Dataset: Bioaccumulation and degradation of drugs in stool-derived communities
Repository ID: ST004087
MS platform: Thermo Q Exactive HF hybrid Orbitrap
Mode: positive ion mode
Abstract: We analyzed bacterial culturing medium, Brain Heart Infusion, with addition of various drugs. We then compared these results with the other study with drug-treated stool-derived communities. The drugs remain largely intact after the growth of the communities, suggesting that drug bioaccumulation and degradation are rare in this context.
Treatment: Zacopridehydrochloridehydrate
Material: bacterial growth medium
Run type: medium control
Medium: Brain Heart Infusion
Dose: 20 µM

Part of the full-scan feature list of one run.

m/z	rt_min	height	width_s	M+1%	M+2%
205.118	3.03	1.5e6	3	-	-
271.104	3.03	1.4e6	3	-	-
404.227	3.03	1.3e6	3	31	-
551.231	3.03	1.2e6	2	17	-
526.773	3.03	1.1e6	2	42	-
376.219	3.03	1.1e6	4	-	-
402.283	3.03	8.2e5	3	-	-
273.173	3.03	7.5e5	3	-	-
360.199	3.03	7.3e5	4	-	-
414.217	3.03	6.7e5	4	45	-
618.310	3.03	6.7e5	3	-	-
307.205	3.03	5.3e5	2	-	-
238.155	3.03	4.9e5	2	-	-
287.177	3.03	4.7e5	3	-	-
294.677	3.03	4.6e5	3	-	-
287.681	3.03	4.4e5	3	-	-
390.210	3.03	4.2e5	3	-	-
373.683	3.03	4.1e5	2	-	-
292.163	3.03	3.5e5	2	-	-
649.327	3.03	3.3e5	2	-	-
427.709	3.03	3.2e5	4	-	-
591.294	3.04	4.3e6	2	67	-
289.162	3.04	3.6e6	2	11	24
201.645	3.04	1.5e6	4	23	-
325.148	3.04	1.4e6	2	47	-
213.207	3.04	1.3e6	3	-	-
335.193	3.04	1.2e6	2	19	-
187.642	3.04	1.1e6	3	20	-
332.193	3.04	9.5e5	4	-	-
252.163	3.04	7.6e5	3	-	-
383.240	3.04	6.4e5	4	-	-
272.682	3.04	6.2e5	2	-	-
319.173	3.04	5.8e5	3	-	-
258.679	3.04	5.5e5	3	-	-
489.115	3.04	5.5e5	2	-	-
252.169	3.04	5.3e5	4	27	-
418.205	3.04	4.6e5	4	-	-
298.685	3.04	4.6e5	2	-	-
315.688	3.04	4.6e5	2	-	-
366.214	3.04	4.4e5	4	-	-
217.631	3.04	3.5e5	2	-	-
325.167	3.04	3.4e5	2	-	-
321.208	3.04	3.2e5	3	-	-
404.214	3.05	3.9e6	2	16	9
517.335	3.05	3.7e6	2	23	-
518.265	3.05	2.4e6	2	52	-
362.203	3.05	2.0e6	2	-	-
146.165	3.05	1.9e6	2	-	-
374.276	3.05	1.6e6	2	18	-
266.166	3.05	1.6e6	3	24	-
295.150	3.05	1.2e6	4	12	-
380.203	3.05	1.0e6	3	-	-
237.163	3.05	9.9e5	4	26	-
432.220	3.05	8.6e5	2	-	-
251.670	3.05	6.2e5	5	23	-
391.194	3.05	5.2e5	2	-	-
265.674	3.05	4.7e5	5	-	-
419.213	3.05	4.4e5	2	-	-
433.241	3.05	4.3e5	2	-	-
347.168	3.05	4.1e5	2	-	-
309.695	3.05	3.2e5	2	-	-
363.188	3.05	1.4e6	2	-	-
173.134	3.05	1.0e6	2	-	-
391.182	3.05	8.2e5	2	-	-
623.216	3.05	5.8e5	2	-	-
551.195	3.05	5.1e5	2	-	-
476.711	3.05	5.0e5	2	-	-
410.213	3.05	4.7e5	3	-	-
349.172	3.06	2.4e6	2	13	-
390.198	3.06	1.6e6	2	-	-
238.166	3.06	7.0e5	3	-	-
401.896	3.06	6.3e5	2	57	-
377.167	3.06	5.6e5	3	-	-
515.264	3.06	5.4e5	2	44	-
518.246	3.06	5.3e5	1	-	-
401.263	3.06	4.1e5	3	-	-
293.136	3.06	4.0e5	2	-	-
485.973	3.06	3.9e5	4	82	-
308.159	3.06	3.9e5	2	-	-
388.713	3.06	3.6e5	3	-	-
631.367	3.06	3.4e5	3	-	-
302.687	3.06	3.3e5	2	-	-
491.788	3.07	2.2e6	2	46	-
259.627	3.07	1.5e6	3	23	-
328.194	3.07	7.1e5	2	59	-
587.310	3.07	4.3e5	3	-	-
243.151	3.07	4.3e5	2	-	-
588.304	3.07	3.8e5	2	-	-
343.845	3.07	3.6e5	2	-	-
400.267	3.07	3.4e5	3	-	-
420.715	3.07	6.7e5	3	51	-
156.593	3.07	5.9e5	3	-	-
300.198	3.07	5.9e5	3	-	-
200.637	3.07	5.7e5	3	-	-
484.780	3.07	4.4e5	3	43	-
373.178	3.07	3.6e5	3	-	-
251.161	3.07	3.3e5	3	-	-
151.035	3.08	1.1e6	3	11	15
380.217	3.08	6.9e5	3	49	-
142.590	3.08	6.5e5	3	-	-
187.629	3.09	7.4e5	3	-	-
201.632	3.09	4.9e5	3	-	-
173.626	3.09	4.5e5	3	-	-
352.118	3.10	9.3e5	2	-	-
202.635	3.10	4.8e5	3	-	-
261.037	3.10	3.7e5	3	-	-
166.114	3.10	1.6e6	3	-	-
152.111	3.10	9.1e5	3	14	-
346.245	3.10	6.1e5	3	20	-
312.178	3.10	5.5e5	6	-	-
477.772	3.10	5.0e5	3	55	-
216.632	3.10	4.8e5	3	-	-
374.251	3.10	4.3e5	3	-	-
216.140	3.10	3.7e5	3	-	-
143.597	3.10	3.5e5	3	-	-
209.624	3.10	3.5e5	2	-	-
129.594	3.10	3.2e5	3	-	-
275.208	3.11	4.0e6	3	13	-
303.214	3.11	2.5e6	3	12	-
412.231	3.11	5.0e5	3	-	-
376.256	3.11	4.1e5	3	-	-
266.658	3.12	1.4e6	3	26	-
532.309	3.12	5.3e5	3	26	-
362.240	3.12	3.3e5	3	-	-
357.694	3.12	9.1e5	3	38	-
118.065	3.13	1.6e6	4	-	-
380.235	3.14	4.6e5	3	62	-
322.175	3.14	4.8e5	5	39	-
426.223	3.15	1.0e6	3	46	-
260.805	3.16	4.7e5	3	37	-
284.484	3.16	3.4e5	3	49	-
390.704	3.17	2.1e6	3	41	-
308.218	3.17	3.6e5	12	-	-
74.061	3.23	4.2e5	14	-	-
129.139	3.24	5.2e5	15	-	-
96.045	3.26	3.3e5	21	-	-
118.065	3.27	2.0e6	9	-	-
203.223	3.27	4.6e5	11	-	-
107.071	3.28	8.5e5	15	-	-
167.013	3.29	7.7e5	15	-	-
125.986	3.29	1.0e6	15	4	-
159.969	3.31	4.4e5	31	-	-
426.223	3.32	6.9e5	9	16	-
60.045	3.33	1.0e6	1	-	-
86.060	3.34	1.2e6	7	-	-
426.724	3.34	4.1e5	7	-	-
72.081	3.35	2.2e6	5	-	-
144.066	3.35	4.4e5	29	-	-
104.071	3.36	1.3e6	12	-	-
60.045	3.36	1.2e6	2	-	-
80.025	3.36	3.2e5	30	-	-
86.060	3.38	1.1e6	2	8	-
60.045	3.38	1.1e6	4	-	-
95.050	3.38	6.9e5	20	-	-
214.102	3.38	3.8e5	18	-	-
214.099	3.38	3.4e5	10	-	-
74.097	3.40	1.7e6	5	-	-
114.092	3.40	1.2e6	18	-	-
81.017	3.40	7.0e5	31	-	-
242.983	3.40	3.3e5	21	-	-
86.060	3.40	1.2e6	5	-	-
215.016	3.40	3.4e5	20	-	-
118.066	3.41	2.2e6	2	-	-
61.040	3.42	9.0e5	13	-	-
118.065	3.43	2.3e6	18	-	-
60.045	3.43	1.3e6	5	-	-
72.081	3.44	2.2e6	6	-	-
74.097	3.44	1.7e6	4	-	-
100.076	3.44	1.3e6	8	-	-
74.097	3.47	1.5e6	5	-	-
60.045	3.51	1.4e6	4	-	-
61.040	3.51	9.2e5	5	-	-
104.071	3.52	1.2e6	4	-	-
214.085	3.52	6.8e5	9	-	-
116.071	3.53	1.9e6	2	-	-
61.040	3.56	9.6e5	5	-	-
72.081	3.58	2.1e6	6	-	-
116.071	3.58	1.9e6	3	-	-
107.071	3.58	9.3e5	23	-	-
74.097	3.60	1.2e6	5	-	-
61.040	3.60	1.2e6	4	-	-
100.076	3.62	1.1e6	5	-	-
72.081	3.63	2.0e6	3	-	-
537.536	3.63	5.1e5	8	39	9
680.481	3.63	3.5e5	7	38	-
116.071	3.63	1.8e6	4	-	-
60.045	3.63	1.5e6	8	-	-
88.112	3.66	7.2e5	35	-	-
72.081	3.69	1.8e6	2	-	-
116.071	3.70	1.9e6	6	-	-
72.081	3.71	2.0e6	3	-	-
60.045	3.72	1.7e6	5	-	-
124.087	3.72	9.1e5	21	-	-
100.076	3.73	1.0e6	2	-	-
72.081	3.75	1.9e6	3	-	-
84.081	3.75	8.0e5	2	-	-
60.045	3.75	1.9e6	2	-	-
86.060	3.75	6.6e5	4	-	-
72.081	3.78	1.8e6	1	-	-
